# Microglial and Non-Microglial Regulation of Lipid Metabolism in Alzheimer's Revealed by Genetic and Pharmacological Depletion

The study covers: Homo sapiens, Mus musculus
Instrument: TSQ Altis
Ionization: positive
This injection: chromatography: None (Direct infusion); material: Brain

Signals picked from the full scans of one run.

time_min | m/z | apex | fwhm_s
5.03 | 906.5 | 5.0e5 | 260
5.03 | 946.4 | 5.0e5 | 253
5.03 | 871.5 | 4.6e5 | 258
5.03 | 846.5 | 4.5e5 | 251
5.03 | 969.3 | 4.5e5 | 245
5.03 | 712.9 | 4.3e5 | 284
5.04 | 637.3 | 6.3e5 | 244
5.04 | 873.9 | 4.9e5 | 260
5.04 | 984.6 | 4.8e5 | 292
5.04 | 714.2 | 4.6e5 | 19
5.04 | 872.6 | 4.5e5 | 267
5.04 | 895.7 | 4.4e5 | 246
5.04 | 955.9 | 4.4e5 | 261
5.06 | 904.5 | 5.4e5 | 254
5.06 | 926.8 | 5.1e5 | 246
5.06 | 918.7 | 4.7e5 | 247
5.07 | 886.5 | 5.1e5 | 307
5.07 | 745.1 | 5.0e5 | 261
5.07 | 627.3 | 4.9e5 | 267
5.07 | 635.0 | 4.3e5 | 248
5.08 | 840.5 | 7.1e5 | 248
5.08 | 646.5 | 5.2e5 | 6
5.08 | 912.5 | 5.2e5 | 258
5.08 | 876.8 | 5.1e5 | 14
5.08 | 901.5 | 4.7e5 | 257
5.08 | 922.0 | 4.3e5 | 255
5.10 | 602.9 | 6.3e5 | 248
5.10 | 734.8 | 5.5e5 | 9
5.10 | 691.4 | 5.3e5 | 257
5.10 | 778.0 | 4.8e5 | 8
5.10 | 881.4 | 4.7e5 | 296
5.10 | 645.2 | 4.7e5 | 9
5.10 | 636.9 | 4.6e5 | 4
5.11 | 716.5 | 5.4e5 | 328
5.11 | 685.7 | 5.3e5 | 19
5.11 | 904.0 | 4.8e5 | 6
5.11 | 954.0 | 4.4e5 | 248
5.12 | 953.5 | 5.0e5 | 272
5.12 | 937.5 | 4.9e5 | 308
5.12 | 938.9 | 4.9e5 | 10
